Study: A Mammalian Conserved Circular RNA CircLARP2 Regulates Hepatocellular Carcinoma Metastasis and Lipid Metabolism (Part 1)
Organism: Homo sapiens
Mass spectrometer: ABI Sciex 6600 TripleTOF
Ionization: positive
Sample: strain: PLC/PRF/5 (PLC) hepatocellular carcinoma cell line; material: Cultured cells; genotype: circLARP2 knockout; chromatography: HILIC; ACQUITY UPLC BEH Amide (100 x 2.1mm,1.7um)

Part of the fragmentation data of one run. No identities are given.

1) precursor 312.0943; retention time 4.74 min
112.8907:100 150.0660:100 237.9858:100

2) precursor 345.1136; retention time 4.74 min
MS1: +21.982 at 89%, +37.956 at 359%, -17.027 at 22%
181.0422:100 184.0381:100 189.0491:100 235.0467:100 241.0762:100 249.0702:100 104.9923:50 108.0290:50 140.0432:50 166.0419:50 184.0533:50 191.0620:50 227.0414:50 241.0522:50 267.0797:50 295.0636:50 309.0938:50 313.0917:50 327.0969:50 328.0939:50

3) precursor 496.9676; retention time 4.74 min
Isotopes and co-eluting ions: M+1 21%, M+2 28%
237.9901:100 239.9909:40 112.8922:20 222.0028:20 222.0175:20 222.0342:20 224.0174:20

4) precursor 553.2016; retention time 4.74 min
237.9858:100 222.0196:67 404.9764:33 478.9770:33 535.1696:33

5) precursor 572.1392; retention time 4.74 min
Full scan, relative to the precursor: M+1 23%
206.0385:100 389.0872:65 572.1407:27 222.0007:9 238.0010:9

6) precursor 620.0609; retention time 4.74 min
237.9793:100 222.0154:59 421.0567:23 421.0135:8 421.1259:8 437.0005:8 437.0504:8 546.0626:8

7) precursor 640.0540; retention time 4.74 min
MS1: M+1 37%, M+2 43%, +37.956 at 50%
566.1165:100 582.0654:75 582.1060:75 237.9793:50 399.0400:50 566.1432:50 582.1400:50 222.0049:25 237.9880:25 383.0681:25 441.0165:25 456.9758:25 457.0239:25 582.0484:25

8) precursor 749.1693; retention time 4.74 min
749.1739:100 566.1332:53 237.9945:35 566.0998:35 222.0007:18 426.9770:18 496.9679:18 550.1288:18 587.9896:18

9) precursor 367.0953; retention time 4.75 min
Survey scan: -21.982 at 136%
206.0403:100 206.0282:60 335.0766:60 335.0612:40 174.0025:20 220.0472:20 224.0214:20 317.0598:20 367.0908:20

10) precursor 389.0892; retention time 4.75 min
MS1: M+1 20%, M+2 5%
206.0464:100 40.9616:6 129.0527:6 160.8981:6 174.0155:6

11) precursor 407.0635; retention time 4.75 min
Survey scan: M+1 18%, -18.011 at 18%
224.0235:100 206.0323:67 40.9634:33 223.0109:33 224.0340:33 237.9856:33 343.0018:33

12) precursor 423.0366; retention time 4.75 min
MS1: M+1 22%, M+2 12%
239.9863:100 224.0151:47 222.0068:28 223.9982:19 40.9535:9 40.9598:9 222.0298:9 223.9688:9 237.9791:9 237.9899:9 238.9751:9 243.8988:9 341.0060:9

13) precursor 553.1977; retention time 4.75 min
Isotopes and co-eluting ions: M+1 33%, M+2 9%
553.1978:100 237.9812:18 222.0257:12 243.9119:6 551.4805:6

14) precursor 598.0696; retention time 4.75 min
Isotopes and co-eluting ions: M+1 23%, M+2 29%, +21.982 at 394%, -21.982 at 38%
237.9877:100 399.0537:80 222.0026:40 237.9747:40 176.8689:20 222.0194:20 227.9505:20 231.9972:20 399.0144:20 399.0733:20 436.9796:20

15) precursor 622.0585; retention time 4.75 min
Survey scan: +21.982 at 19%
239.9820:100 237.9877:97 222.0215:40 224.0172:40 176.8782:30 421.0419:30 238.9860:20 421.0304:20 421.0592:20 423.0367:20 439.0677:20 178.8685:10 221.9859:10 224.0256:10 239.0055:10 422.9818:10 423.0107:10 439.0029:10 622.0594:10

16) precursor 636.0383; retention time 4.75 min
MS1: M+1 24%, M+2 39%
237.9834:100 437.0236:10

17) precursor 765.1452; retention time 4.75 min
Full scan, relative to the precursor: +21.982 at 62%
566.1260:100 566.1461:100 237.9769:67 237.9942:67 566.0826:67 582.0851:67 222.0005:33 383.0842:33

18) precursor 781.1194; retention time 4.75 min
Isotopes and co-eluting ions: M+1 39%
582.0885:100 582.1292:42 176.8763:28 237.9877:28 598.0633:28 240.9909:14 383.0732:14 598.1011:14 632.8550:14

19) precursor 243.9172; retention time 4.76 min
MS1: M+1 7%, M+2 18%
108.0348:100 82.9964:50 140.0497:50 166.0345:50 198.1677:50

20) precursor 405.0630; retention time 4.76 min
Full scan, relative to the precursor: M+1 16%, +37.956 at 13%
222.0152:100 206.0323:13 206.0504:6 237.9791:6 237.9899:6 238.9816:6

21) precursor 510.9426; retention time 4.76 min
237.9856:100 225.9627:17 176.8745:11 225.9880:6 238.9882:6

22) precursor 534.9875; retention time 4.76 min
237.9834:100

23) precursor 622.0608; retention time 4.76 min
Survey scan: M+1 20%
239.9841:100 237.9834:79 222.0068:35 423.0483:31 224.0088:19 176.8745:14 225.9711:14 238.9860:14 421.0448:14 222.0340:9 422.7362:9 422.9067:9 439.0058:9 178.8629:5 224.0235:5 226.9735:5 229.9683:5 239.0055:5 239.2315:5 421.0044:5 422.9991:5

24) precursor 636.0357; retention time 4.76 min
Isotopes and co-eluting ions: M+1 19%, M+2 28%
237.9899:100 437.0148:9

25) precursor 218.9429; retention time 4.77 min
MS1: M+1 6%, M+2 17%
136.9309:100

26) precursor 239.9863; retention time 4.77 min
40.9616:100

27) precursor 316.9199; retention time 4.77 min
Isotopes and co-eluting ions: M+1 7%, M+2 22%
136.9375:100

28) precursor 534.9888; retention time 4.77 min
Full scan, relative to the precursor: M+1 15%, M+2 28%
237.9855:100

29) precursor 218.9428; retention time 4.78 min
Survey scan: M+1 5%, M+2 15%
136.9424:100 98.9717:50 203.1359:50

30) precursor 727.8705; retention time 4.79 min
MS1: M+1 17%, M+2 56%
335.9672:100 433.9386:77 237.9855:62 332.8911:10 234.9151:8 531.9134:5

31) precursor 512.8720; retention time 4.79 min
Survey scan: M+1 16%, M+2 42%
136.9393:100 234.9196:30 218.9419:29 316.9125:5

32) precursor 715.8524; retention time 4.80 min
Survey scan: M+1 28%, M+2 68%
421.9251:100 323.9531:87 225.9734:66 332.8838:37 332.9043:22 234.9089:21 136.9409:17 237.9771:7 519.8909:7 236.9161:5 239.9822:5 419.9445:5 430.8564:5 435.9466:5 519.9133:5

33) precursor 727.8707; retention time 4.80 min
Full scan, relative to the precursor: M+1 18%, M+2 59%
433.9420:100 335.9649:91 237.9858:74 332.8992:19 234.9218:13 334.8918:6 333.8947:6 531.9043:4

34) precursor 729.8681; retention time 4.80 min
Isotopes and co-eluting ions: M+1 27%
435.9407:100 237.9901:95 335.9675:89 433.9391:75 337.9641:66 239.9822:32 332.8966:16 334.8994:16 236.9183:15 234.9110:15 533.9155:15 176.8728:8 473.8763:8 531.9399:6 335.8980:6 176.8858:5 333.8845:5 336.8903:5 374.8180:5 434.9496:5 439.8635:5 337.8969:4

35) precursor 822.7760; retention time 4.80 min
332.8966:100 528.8558:40 430.8651:26 234.9196:16 626.8356:5

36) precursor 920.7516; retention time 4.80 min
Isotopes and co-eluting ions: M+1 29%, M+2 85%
528.8525:100 332.8889:36 626.8251:29 430.8768:27 234.9196:5

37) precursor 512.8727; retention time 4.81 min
136.9376:100 234.9132:31 218.9378:28 316.9250:5

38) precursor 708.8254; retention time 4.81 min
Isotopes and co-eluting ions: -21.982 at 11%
316.9150:100 332.8992:100 234.9153:46 414.8944:45 136.9426:25 218.9419:15 512.8881:11 430.8738:8

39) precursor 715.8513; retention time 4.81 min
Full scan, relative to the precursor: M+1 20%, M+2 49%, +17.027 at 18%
323.9531:100 421.9280:85 225.9692:46 332.8864:25 234.9261:23 519.9005:10 419.9646:6 136.9376:4 136.9475:4 176.8690:4 223.9669:4 339.9561:4 517.9383:4 519.9261:4

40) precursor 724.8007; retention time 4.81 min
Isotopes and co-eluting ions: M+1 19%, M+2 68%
332.8966:100 234.9196:27 430.8738:12 528.8590:5

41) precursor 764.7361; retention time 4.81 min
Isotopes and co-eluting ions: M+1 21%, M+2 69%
372.8211:100 176.8765:52 470.8100:51 568.8079:12 568.7811:10 136.9409:7 332.8992:7 234.9261:5

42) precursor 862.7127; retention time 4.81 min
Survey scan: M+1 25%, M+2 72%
470.7978:100 568.7844:85 372.8184:62 666.7427:43 176.8728:9 234.9218:9 332.8915:7 234.9046:5 332.9043:5

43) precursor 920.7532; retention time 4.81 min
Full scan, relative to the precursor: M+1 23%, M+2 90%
528.8493:100 332.8915:41 626.8215:34 430.8709:24 234.9239:6

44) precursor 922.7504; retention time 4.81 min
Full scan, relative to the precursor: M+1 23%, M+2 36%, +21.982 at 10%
530.8483:100 528.8493:67 332.8915:54 628.8285:43 334.8918:36 626.8286:24 432.8772:18 430.8709:18 234.9218:11 666.7573:8 568.8079:5 627.8246:4

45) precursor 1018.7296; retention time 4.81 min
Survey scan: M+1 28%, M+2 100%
626.8251:100 528.8493:96 332.9017:29 430.8826:17 724.7829:10 822.7886:7 822.7484:5

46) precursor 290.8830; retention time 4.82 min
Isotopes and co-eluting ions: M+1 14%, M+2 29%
94.9303:100

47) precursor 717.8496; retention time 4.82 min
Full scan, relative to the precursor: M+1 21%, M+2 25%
323.9350:100 225.9710:95 423.9272:92 421.9217:75 323.9527:75 325.9539:53 332.8962:47 234.9150:35 227.9695:28 227.9823:28 334.8887:22 236.9201:17 530.8508:17 136.9407:11 138.9327:11 176.8763:11 236.9353:11 430.8733:11 521.8851:11 136.9309:6 316.8971:6 316.9171:6 324.9398:6 334.9119:6 337.8887:6 372.8179:6 414.8710:6 422.9297:6

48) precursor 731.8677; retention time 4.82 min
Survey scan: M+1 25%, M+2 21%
337.9714:100 239.9906:64 435.9402:62 335.9645:33 237.9855:32 437.9317:30 339.9635:24 242.0019:18 334.8759:18 334.9016:18 433.9210:18 234.9215:12 236.9050:12 236.9158:12 241.9866:12 336.8924:12 336.9724:12 339.9920:12 375.8357:12 433.9356:12 433.9678:12 434.9373:12 438.0081:12 473.8604:12 475.8722:12 535.9949:12 136.9407:6 176.8707:6

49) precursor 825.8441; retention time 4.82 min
433.9327:100 332.8962:92 334.8887:43 335.9594:38 531.9069:35 335.8898:28 531.8420:27 629.8853:24 333.9046:24 433.8712:23 528.8616:23 530.8379:22 531.9230:21 529.8574:20 335.9722:19 629.9171:19 430.8646:18 234.9193:17 431.8656:15 432.8678:15 528.8389:15 237.9898:12 372.8315:12 432.8532:12 529.8768:12 530.8832:12 433.8976:12 236.9115:9

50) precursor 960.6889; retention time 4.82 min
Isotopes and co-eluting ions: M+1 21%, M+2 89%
666.7745:100 568.7904:74 764.7379:38 470.8125:23 372.8260:16 862.7055:7 234.9129:5

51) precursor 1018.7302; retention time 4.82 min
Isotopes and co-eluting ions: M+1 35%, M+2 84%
626.8243:100 528.8486:75 332.8962:22 430.8704:15 724.8122:12
